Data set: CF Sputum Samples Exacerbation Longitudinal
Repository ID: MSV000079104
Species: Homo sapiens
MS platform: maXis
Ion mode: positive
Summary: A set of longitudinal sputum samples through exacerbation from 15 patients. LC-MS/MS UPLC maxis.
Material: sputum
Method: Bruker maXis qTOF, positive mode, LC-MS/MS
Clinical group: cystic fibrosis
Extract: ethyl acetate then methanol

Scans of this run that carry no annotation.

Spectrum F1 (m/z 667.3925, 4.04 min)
120.0816 [487]
141.1021 [999]
145.0475 [467]
199.1893 [474]
394.8495 [441]
408.7437 [415]
422.6776 [402]
475.5742 [487]
497.2560 [460]
510.6094 [422]
512.2927 [441]
532.8143 [409]
542.6024 [513]
550.9557 [428]
559.7809 [454]
575.4385 [448]
601.3284 [422]
664.6165 [448]

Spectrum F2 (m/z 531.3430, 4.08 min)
136.0767 [243]
157.0986 [369]
158.1058 [232]
173.0917 [222]
187.1452 [999]
215.1403 [313]
242.1535 [225]
396.2705 [225]
406.4695 [302]
406.8748 [250]
420.8873 [236]
424.4811 [387]
434.0128 [239]
444.1589 [246]
464.5198 [257]
484.9862 [236]
497.3314 [408]
506.8299 [257]

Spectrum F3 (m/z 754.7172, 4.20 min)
127.0893 [415]
268.1660 [210]
279.1341 [243]
311.2049 [307]
339.2083 [999]
341.1752 [236]
387.1012 [254]
436.2628 [247]
442.2411 [359]
442.7298 [367]
534.9526 [213]
562.8568 [262]
565.2910 [221]
630.0007 [240]
636.7574 [359]
642.3369 [273]
643.9921 [243]
644.2773 [273]

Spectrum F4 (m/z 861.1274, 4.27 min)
279.1348 [468]
280.1452 [601]
376.1907 [859]
401.2248 [562]
431.2361 [507]
570.3069 [656]
603.3099 [507]
631.8475 [906]
667.3555 [812]
696.3579 [984]
696.4017 [617]
703.3900 [859]
737.3924 [953]
783.4427 [538]
797.4365 [484]
810.9236 [999]
812.4105 [492]
839.4517 [546]

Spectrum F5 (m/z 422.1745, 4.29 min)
145.0504 [209]
182.0364 [315]
191.0409 [229]
200.0480 [319]
209.0526 [278]
255.2168 [410]
261.0302 [699]
263.0621 [445]
272.0668 [999]
279.0416 [365]
318.1476 [460]
321.0509 [451]
327.1515 [568]
327.6502 [233]
341.1499 [296]
350.1518 [856]
408.1750 [704]
408.6840 [377]

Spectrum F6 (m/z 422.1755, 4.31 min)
127.0411 [481]
191.0414 [373]
255.2166 [620]
261.0302 [928]
272.0700 [596]
273.2225 [407]
279.0408 [514]
318.1451 [301]
321.0538 [552]
327.1499 [999]
327.6548 [746]
350.1516 [880]
350.6568 [327]
351.1598 [325]
363.0648 [343]
381.0740 [726]
408.1746 [537]
422.1696 [360]

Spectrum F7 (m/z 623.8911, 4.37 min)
158.1008 [91]
187.1470 [460]
188.1473 [146]
201.1315 [94]
215.1412 [513]
341.1752 [83]
351.2212 [83]
369.3828 [100]
392.2319 [91]
407.3808 [82]
426.8696 [97]
496.3067 [82]
508.2153 [107]
542.7972 [110]
547.3274 [107]
571.2974 [83]
599.2838 [84]
622.0359 [999]

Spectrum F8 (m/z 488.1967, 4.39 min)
127.0362 [399]
145.0497 [381]
273.0338 [433]
312.9231 [554]
350.1478 [341]
371.8733 [352]
381.0402 [393]
383.3669 [404]
390.8929 [485]
407.1666 [999]
407.6725 [647]
407.8027 [381]
412.3730 [347]
416.6738 [352]
418.3882 [358]
420.8914 [364]
437.0697 [375]
439.9035 [462]

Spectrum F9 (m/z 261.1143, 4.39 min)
105.0679 [253]
124.9720 [249]
134.9461 [261]
152.9533 [355]
156.9742 [281]
168.9718 [253]
199.9984 [294]
200.0744 [269]
200.9272 [746]
201.9306 [371]
206.8848 [249]
212.9323 [290]
218.9424 [669]
236.9499 [999]
237.9555 [359]
238.9491 [269]
241.9120 [281]
256.9535 [269]

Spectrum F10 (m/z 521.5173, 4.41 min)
120.0816 [312]
270.1901 [344]
361.8065 [360]
426.3599 [328]
430.0210 [328]
437.9772 [444]
442.4958 [428]
444.1463 [365]
451.4957 [999]
465.7259 [338]
480.5019 [365]
495.2056 [502]
495.7066 [433]
507.4618 [354]
507.5016 [523]
508.0179 [380]
519.0266 [322]
519.9745 [322]

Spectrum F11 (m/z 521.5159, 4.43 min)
208.9337 [179]
327.1223 [239]
327.8895 [236]
357.9744 [185]
365.2216 [223]
380.9508 [185]
395.9932 [270]
396.8650 [251]
399.3786 [207]
422.1745 [185]
423.1810 [204]
424.4798 [182]
451.5010 [999]
460.8681 [176]
463.4481 [214]
498.4980 [214]
507.4945 [220]
508.5025 [179]

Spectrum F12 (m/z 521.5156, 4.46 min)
232.1929 [483]
244.1303 [404]
368.9698 [430]
378.8677 [443]
414.8662 [503]
418.1847 [417]
421.1324 [390]
422.8290 [417]
423.8527 [496]
424.4798 [457]
442.4916 [761]
451.4943 [999]
452.5067 [410]
452.9048 [404]
489.4891 [728]
498.5144 [404]
499.5041 [404]
508.5097 [423]

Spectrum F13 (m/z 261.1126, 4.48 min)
97.9881 [355]
98.9855 [256]
116.9327 [200]
116.9681 [188]
117.0026 [213]
117.9496 [240]
134.9495 [225]
144.0034 [185]
152.9336 [222]
157.0166 [204]
191.9444 [197]
200.9279 [373]
218.9405 [721]
219.9392 [330]
232.9334 [216]
236.8896 [188]
236.9510 [999]
254.9595 [253]

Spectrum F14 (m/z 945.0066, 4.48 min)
107.9682 [226]
155.0799 [203]
187.1467 [193]
284.1514 [292]
444.2722 [240]
476.1212 [193]
545.7780 [254]
621.8251 [193]
626.7230 [245]
717.7026 [264]
778.1375 [217]
812.7112 [231]
821.1241 [283]
847.7408 [269]
848.5059 [222]
931.1763 [311]
938.5331 [203]
945.0002 [999]

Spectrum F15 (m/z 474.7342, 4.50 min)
297.1284 [273]
304.8973 [305]
345.6673 [301]
346.6638 [291]
347.1786 [287]
370.1674 [296]
387.8298 [282]
409.1899 [278]
417.8348 [282]
418.1914 [416]
418.6923 [513]
427.9064 [379]
446.3595 [305]
463.3581 [324]
466.2070 [310]
470.2594 [333]
472.0322 [412]
474.7366 [999]

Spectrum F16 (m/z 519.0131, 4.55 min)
377.3894 [510]
391.8458 [461]
404.4698 [454]
410.8629 [440]
414.8622 [454]
428.8579 [426]
439.1442 [685]
442.4934 [831]
451.4151 [461]
452.8497 [426]
456.3079 [531]
475.7217 [496]
480.4906 [999]
491.7726 [468]
499.0283 [566]
508.0134 [538]
508.2597 [454]
510.5780 [461]

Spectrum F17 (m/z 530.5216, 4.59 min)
144.9675 [496]
146.0983 [464]
202.8427 [488]
289.7782 [559]
314.8748 [512]
332.0858 [999]
341.7084 [543]
380.9159 [512]
381.8175 [512]
392.8904 [551]
395.3559 [512]
428.8291 [464]
446.8451 [616]
451.4951 [815]
458.5085 [503]
494.8092 [512]
498.5058 [623]
510.0025 [567]

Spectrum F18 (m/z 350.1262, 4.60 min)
126.0564 [441]
127.0369 [594]
127.0677 [409]
223.9489 [313]
224.0694 [550]
225.0731 [253]
225.9398 [265]
242.9407 [257]
244.8965 [305]
250.9234 [249]
251.8524 [349]
280.9099 [289]
281.0928 [999]
285.8548 [265]
290.8995 [297]
299.9082 [409]
304.9077 [273]
320.8891 [357]

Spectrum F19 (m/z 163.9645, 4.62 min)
88.9540 [270]
97.9611 [291]
106.0289 [347]
106.9646 [347]
107.0499 [249]
114.9515 [244]
115.9689 [948]
117.0672 [279]
121.0300 [300]
124.0061 [249]
124.9759 [304]
133.9808 [999]
134.9447 [394]
136.9440 [257]
138.0237 [386]
142.9616 [270]
143.9867 [330]
149.9945 [266]

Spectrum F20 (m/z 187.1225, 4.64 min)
97.9940 [999]
98.9875 [518]
98.9911 [509]
105.9449 [462]
115.0561 [472]
118.9546 [527]
124.9742 [583]
125.9797 [740]
133.9769 [537]
134.9392 [759]
139.9555 [509]
150.9466 [592]
152.9510 [564]
168.9253 [500]
171.0192 [481]
171.9835 [564]
174.9747 [527]
178.9349 [647]

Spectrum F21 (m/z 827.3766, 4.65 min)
135.0068 [116]
292.1205 [134]
308.2041 [141]
312.1438 [114]
398.1268 [107]
449.2570 [107]
471.3304 [123]
547.2203 [109]
555.2712 [114]
614.3539 [118]
660.2318 [152]
660.7382 [129]
666.7577 [127]
668.3671 [125]
702.8726 [111]
729.4050 [104]
729.6576 [104]
827.3813 [999]

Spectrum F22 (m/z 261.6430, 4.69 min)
124.9787 [271]
133.9815 [267]
134.9392 [360]
142.9878 [250]
143.9981 [851]
167.9979 [258]
175.0692 [288]
192.9466 [275]
200.9242 [969]
200.9517 [284]
203.9212 [313]
206.9707 [262]
218.9402 [559]
236.9519 [999]
238.9232 [313]
238.9455 [394]
241.9460 [271]
245.9590 [275]

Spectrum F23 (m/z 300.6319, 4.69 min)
109.1065 [395]
146.9728 [384]
159.1220 [423]
194.9092 [999]
197.1100 [434]
210.9118 [368]
211.0274 [428]
212.9137 [401]
216.8580 [362]
218.9128 [379]
222.0261 [362]
224.9657 [379]
230.9333 [483]
234.0038 [417]
244.1345 [686]
262.1493 [406]
297.9042 [384]
298.9306 [461]

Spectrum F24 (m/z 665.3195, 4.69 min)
163.0385 [379]
182.0471 [351]
210.1206 [517]
218.9350 [448]
324.8944 [393]
361.3978 [448]
469.8279 [420]
474.7889 [372]
518.7874 [469]
523.5887 [579]
528.9075 [358]
529.8049 [413]
544.3516 [434]
549.8959 [407]
554.7883 [441]
558.9634 [365]
620.7387 [407]
665.3104 [999]

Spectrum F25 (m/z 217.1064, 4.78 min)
85.9438 [385]
113.9614 [348]
120.9512 [326]
140.9571 [755]
149.9993 [340]
156.9592 [451]
159.0933 [429]
162.9597 [422]
174.9797 [333]
178.9322 [348]
183.0070 [481]
186.9861 [459]
192.8968 [377]
193.9375 [533]
196.9088 [377]
199.9984 [466]
200.9477 [999]
209.9595 [422]

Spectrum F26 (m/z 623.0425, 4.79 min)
177.0947 [516]
177.1133 [466]
181.0228 [686]
201.1089 [483]
246.1338 [618]
270.9496 [457]
329.8493 [457]
333.0886 [567]
423.5086 [593]
453.7437 [432]
462.8008 [440]
476.8510 [500]
505.7820 [440]
511.7523 [720]
520.6828 [516]
528.8251 [542]
583.7610 [466]
623.0374 [999]

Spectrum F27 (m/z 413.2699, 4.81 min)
250.1718 [451]
292.9052 [791]
297.9008 [444]
310.9143 [618]
314.8542 [555]
319.1020 [444]
319.3829 [444]
328.9390 [493]
331.4090 [465]
332.8679 [777]
334.8643 [999]
346.8635 [486]
352.8750 [791]
354.8708 [700]
358.3586 [500]
368.8893 [603]
370.8878 [645]
383.8931 [472]

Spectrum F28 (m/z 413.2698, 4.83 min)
215.1323 [434]
256.8834 [731]
259.9322 [434]
260.9214 [456]
287.0203 [442]
292.9015 [456]
293.9102 [514]
302.8227 [492]
310.9212 [420]
310.9459 [442]
327.8787 [420]
332.8636 [420]
334.8659 [702]
352.8729 [767]
353.8752 [478]
368.8854 [615]
370.8860 [999]
372.8730 [753]

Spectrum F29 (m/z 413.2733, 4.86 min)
135.1080 [313]
161.8919 [299]
163.0258 [372]
164.0362 [289]
307.9910 [318]
309.8765 [323]
311.3602 [333]
313.8373 [348]
314.8959 [313]
315.8750 [309]
316.8626 [313]
320.8784 [323]
329.9107 [353]
332.8707 [397]
336.8578 [289]
340.8995 [338]
350.8856 [446]
351.8817 [999]

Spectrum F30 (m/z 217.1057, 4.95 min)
116.9294 [518]
120.0925 [571]
135.9467 [518]
152.9540 [446]
156.9592 [500]
157.0016 [508]
166.0201 [419]
175.9392 [571]
176.9835 [919]
178.0309 [446]
178.9029 [473]
191.9443 [616]
192.9576 [999]
195.9437 [553]
200.0013 [473]
200.9537 [553]
203.9525 [518]
214.9543 [589]

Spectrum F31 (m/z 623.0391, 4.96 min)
144.0798 [427]
201.1287 [414]
225.0462 [375]
235.1042 [348]
303.1102 [368]
319.2406 [388]
457.9973 [427]
460.8083 [572]
474.8149 [394]
478.0034 [361]
484.7934 [440]
515.3017 [401]
526.7585 [466]
534.8118 [407]
540.0105 [795]
540.4026 [401]
601.8345 [427]
623.0389 [999]

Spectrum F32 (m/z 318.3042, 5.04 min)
88.0806 [143]
132.1027 [999]
133.1110 [161]
133.9792 [153]
150.1138 [715]
151.1188 [188]
198.9163 [143]
198.9568 [155]
242.2541 [204]
256.2656 [194]
260.9203 [165]
270.9168 [163]
272.2549 [221]
274.2758 [398]
285.3167 [151]
300.3067 [155]
300.8208 [178]
318.3016 [274]

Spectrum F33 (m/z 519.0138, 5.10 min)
188.1090 [285]
261.1401 [242]
279.0548 [475]
289.0604 [289]
340.6864 [239]
395.9932 [226]
423.0790 [322]
445.3509 [216]
498.4994 [481]
498.9999 [275]
499.2430 [999]
499.7486 [418]
499.8823 [232]
500.7503 [425]
507.4955 [295]
508.2401 [388]
508.8167 [222]
509.2657 [212]

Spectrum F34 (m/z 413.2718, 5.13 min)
128.9885 [417]
256.8842 [325]
315.8623 [394]
322.9888 [348]
323.2285 [331]
329.9324 [348]
330.9223 [371]
336.8987 [325]
338.8632 [354]
352.8746 [851]
354.8671 [708]
356.8919 [365]
359.2558 [445]
363.8916 [360]
365.8722 [331]
370.8819 [999]
372.8973 [497]
388.2885 [382]

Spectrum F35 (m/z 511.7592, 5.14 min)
189.0246 [109]
203.1785 [142]
213.1656 [139]
221.1906 [123]
233.1917 [126]
271.0597 [167]
280.0648 [429]
281.0700 [109]
336.1758 [107]
425.0951 [164]
481.0937 [395]
482.0917 [113]
491.2487 [185]
491.7419 [109]
495.7748 [150]
500.2497 [999]
500.7533 [879]
502.2513 [129]

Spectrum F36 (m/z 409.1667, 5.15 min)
107.0869 [108]
177.0577 [138]
236.9356 [122]
256.8851 [112]
289.1003 [130]
292.8964 [116]
298.9081 [136]
312.8861 [108]
315.9033 [118]
316.8477 [108]
321.3920 [160]
322.9030 [122]
328.0085 [138]
334.8680 [140]
352.8756 [114]
357.8501 [122]
388.8873 [116]
409.1676 [999]

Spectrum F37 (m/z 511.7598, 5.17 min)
175.1488 [176]
189.1669 [131]
205.1952 [129]
253.0491 [134]
271.0583 [207]
280.0684 [185]
287.2327 [111]
335.0320 [122]
395.0548 [230]
405.3558 [134]
409.1712 [182]
481.0919 [323]
481.8663 [99]
482.0996 [110]
491.2472 [180]
500.2527 [999]
500.7529 [647]
501.2510 [181]

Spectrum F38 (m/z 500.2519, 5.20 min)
188.1036 [396]
215.1440 [374]
232.0231 [324]
239.0110 [324]
279.1215 [307]
286.2722 [352]
298.8806 [296]
368.8705 [318]
383.1721 [346]
383.8502 [385]
409.1684 [999]
414.8541 [357]
414.9798 [312]
430.9914 [352]
435.2201 [329]
448.8394 [335]
450.8698 [352]
498.2106 [307]

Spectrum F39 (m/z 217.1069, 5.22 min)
103.9550 [356]
111.0819 [397]
134.9415 [383]
150.0140 [452]
154.0852 [452]
156.9941 [424]
165.0058 [349]
170.9671 [554]
173.9334 [417]
175.9719 [390]
188.9753 [445]
190.9860 [445]
192.9565 [465]
194.9143 [335]
200.0051 [383]
200.9452 [999]
204.9371 [363]
212.9165 [459]

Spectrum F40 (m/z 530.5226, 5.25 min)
205.1223 [791]
339.1930 [765]
358.1627 [765]
383.8697 [804]
395.4588 [791]
407.7746 [753]
411.6943 [869]
411.8316 [753]
414.9149 [714]
432.7325 [947]
449.7464 [960]
451.4975 [999]
453.2818 [753]
455.5303 [765]
462.9983 [830]
474.3077 [726]
482.9110 [726]
506.8120 [947]

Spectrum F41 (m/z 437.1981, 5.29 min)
137.1001 [176]
171.0142 [138]
177.1609 [134]
193.9403 [147]
240.0120 [131]
279.0484 [196]
292.9034 [160]
315.1503 [145]
320.8891 [134]
325.0882 [136]
335.0317 [176]
341.8850 [151]
370.8493 [158]
372.8372 [151]
381.1995 [162]
386.8702 [134]
403.8496 [147]
437.1993 [999]

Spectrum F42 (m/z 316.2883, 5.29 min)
95.0844 [567]
143.0378 [549]
166.0686 [540]
176.9359 [522]
180.9505 [549]
188.9261 [594]
198.9444 [594]
237.0919 [540]
239.9565 [594]
248.9677 [567]
250.2559 [729]
251.0540 [522]
251.9440 [540]
260.2423 [837]
262.2618 [513]
273.9026 [513]
278.2486 [999]
278.8655 [513]

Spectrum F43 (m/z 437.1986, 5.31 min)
98.0610 [513]
135.1173 [513]
155.0849 [522]
184.0747 [513]
277.0340 [578]
283.8596 [632]
308.8823 [798]
311.8696 [504]
314.3488 [578]
328.8777 [522]
332.3153 [541]
342.2494 [513]
350.9117 [504]
373.8793 [596]
389.8470 [532]
390.3659 [486]
390.8851 [678]
437.2025 [999]

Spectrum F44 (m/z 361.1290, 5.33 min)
144.0822 [595]
160.0876 [414]
160.9775 [419]
161.0761 [492]
169.0812 [463]
175.0932 [604]
180.0841 [385]
189.0948 [565]
256.0079 [994]
257.0058 [999]
257.1401 [619]
258.0044 [940]
259.0100 [443]
290.8972 [419]
302.8851 [385]
331.8946 [424]
336.1454 [463]
338.9142 [546]

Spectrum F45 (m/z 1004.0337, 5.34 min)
451.1910 [224]
495.7704 [250]
535.2886 [146]
564.2552 [233]
677.3549 [198]
695.3478 [177]
774.6938 [82]
801.6741 [185]
803.6813 [258]
826.8026 [207]
829.1792 [224]
854.7842 [207]
867.6273 [159]
879.5978 [254]
944.0051 [999]
944.9994 [508]
945.9861 [121]
959.3465 [164]

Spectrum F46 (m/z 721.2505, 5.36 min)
197.1323 [135]
210.1148 [138]
255.2719 [183]
392.2137 [412]
398.8657 [168]
408.2141 [380]
422.2317 [138]
448.2338 [271]
454.8170 [204]
466.2510 [146]
468.2547 [180]
509.8722 [148]
510.3172 [138]
588.7344 [127]
644.7826 [127]
658.7344 [127]
703.2451 [131]
721.2488 [999]

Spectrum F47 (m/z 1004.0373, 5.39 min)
151.0762 [163]
183.0824 [125]
207.0623 [130]
364.1460 [104]
414.2625 [107]
475.8303 [139]
781.6390 [163]
802.7338 [107]
835.1039 [125]
855.2498 [184]
859.1188 [110]
861.8510 [139]
882.5928 [116]
923.5339 [119]
927.6209 [113]
944.0002 [999]
944.0598 [130]
944.9973 [225]

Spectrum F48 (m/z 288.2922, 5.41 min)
98.9757 [299]
106.0909 [356]
118.9980 [322]
160.9241 [344]
176.9041 [322]
199.9028 [356]
201.0638 [705]
203.9099 [418]
218.0848 [305]
219.0911 [384]
222.9434 [390]
230.9391 [361]
239.9966 [310]
249.9075 [356]
262.9119 [361]
262.9377 [361]
266.2137 [350]
288.2911 [999]

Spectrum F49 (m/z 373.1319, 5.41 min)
107.0458 [196]
190.9695 [238]
194.9088 [217]
212.9217 [228]
256.8610 [231]
280.9332 [260]
283.3502 [217]
288.8946 [196]
315.0952 [252]
316.8739 [217]
320.8820 [263]
325.0828 [238]
327.9586 [245]
337.9004 [214]
343.0858 [999]
345.0977 [203]
347.8835 [280]
373.1331 [309]

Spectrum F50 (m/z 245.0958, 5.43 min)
101.9527 [386]
119.0918 [398]
122.0349 [398]
123.0350 [474]
126.9488 [373]
135.0340 [405]
135.0814 [999]
156.0402 [405]
163.0842 [455]
169.0521 [790]
170.0783 [468]
176.8988 [417]
210.9581 [519]
215.9153 [519]
218.9409 [474]
221.1521 [461]
222.9166 [379]
224.9209 [405]

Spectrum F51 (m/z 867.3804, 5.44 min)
107.9661 [278]
213.1548 [233]
364.1384 [222]
378.2443 [239]
407.3567 [266]
437.1862 [244]
445.9055 [216]
453.1695 [999]
453.2242 [233]
454.1783 [539]
455.1747 [439]
456.1635 [328]
677.9869 [333]
708.7680 [244]
743.7453 [222]
751.6797 [361]
754.1808 [322]
769.1036 [228]

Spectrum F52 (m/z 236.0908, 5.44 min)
99.9880 [515]
101.9515 [468]
125.0410 [468]
128.9907 [445]
131.0024 [421]
140.9508 [406]
140.9886 [468]
151.1178 [468]
169.9342 [609]
182.9397 [414]
187.9644 [523]
191.9442 [421]
191.9912 [632]
193.9541 [523]
198.9343 [492]
200.9450 [999]
201.9429 [460]
212.9468 [460]

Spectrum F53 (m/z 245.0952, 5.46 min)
108.9942 [721]
119.0892 [721]
143.0021 [645]
157.0166 [632]
164.9295 [885]
164.9755 [683]
165.0752 [771]
170.9723 [733]
179.0387 [999]
181.9370 [620]
195.9159 [797]
203.0554 [797]
226.2570 [607]
227.2550 [784]
228.9202 [847]
230.9343 [898]
239.9288 [860]
240.9410 [835]

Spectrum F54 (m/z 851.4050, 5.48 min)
229.1280 [576]
267.1205 [378]
437.1963 [999]
437.2486 [495]
438.2038 [756]
451.2545 [450]
577.8329 [594]
587.5418 [513]
589.7582 [414]
623.7323 [756]
637.2848 [477]
705.2331 [504]
711.7170 [666]
714.7572 [387]
742.6168 [441]
750.6870 [477]
807.9913 [495]
808.0336 [468]

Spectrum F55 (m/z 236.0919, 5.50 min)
104.0220 [732]
107.0849 [662]
125.9350 [697]
147.1224 [987]
147.9443 [639]
150.0432 [662]
155.9224 [790]
172.9846 [685]
173.9334 [674]
183.9505 [732]
186.9208 [999]
191.0576 [825]
191.9425 [790]
195.9438 [743]
200.9393 [779]
205.0824 [651]
208.9366 [813]
216.9323 [790]

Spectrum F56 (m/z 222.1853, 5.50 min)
101.9513 [822]
110.9812 [298]
117.0715 [318]
119.9356 [323]
122.9496 [379]
134.9424 [596]
136.9324 [303]
140.9620 [833]
146.1007 [353]
152.9561 [469]
156.9731 [298]
158.9726 [454]
163.9062 [358]
168.9667 [318]
171.9626 [363]
176.9823 [999]
194.9971 [333]
200.9565 [363]

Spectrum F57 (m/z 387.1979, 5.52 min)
101.0645 [63]
175.0183 [999]
176.0184 [83]
182.9478 [60]
227.0562 [92]
231.0822 [81]
243.0866 [61]
260.9150 [55]
268.9203 [52]
275.0716 [117]
307.8967 [54]
329.8854 [82]
331.1349 [188]
332.1302 [53]
332.8607 [64]
368.8896 [61]
370.8814 [73]
371.8886 [58]

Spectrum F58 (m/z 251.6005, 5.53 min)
107.0849 [846]
117.9979 [430]
119.0892 [458]
136.9328 [437]
140.9201 [472]
147.0449 [950]
147.1171 [999]
173.9413 [444]
182.9353 [527]
191.9453 [833]
197.9379 [500]
198.9247 [770]
206.8733 [437]
216.9343 [458]
219.0401 [548]
224.0889 [493]
230.9754 [812]
239.9363 [486]

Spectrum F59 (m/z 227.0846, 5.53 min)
97.9940 [570]
101.9503 [908]
107.0869 [627]
115.9651 [520]
116.9704 [471]
119.9639 [603]
130.9989 [503]
133.0708 [586]
134.9415 [627]
141.0477 [487]
143.9980 [999]
155.9262 [528]
178.0548 [570]
182.9385 [685]
183.9559 [512]
191.9433 [735]
194.9421 [627]
200.9529 [966]

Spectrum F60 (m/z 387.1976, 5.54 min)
101.0604 [211]
143.9580 [127]
147.1176 [129]
175.0168 [999]
175.0455 [115]
176.0174 [174]
185.1347 [150]
204.9599 [131]
227.0514 [176]
231.0778 [280]
252.8610 [119]
269.9317 [150]
275.0698 [244]
276.0732 [174]
289.9611 [152]
290.9108 [150]
299.9033 [123]
331.1351 [381]
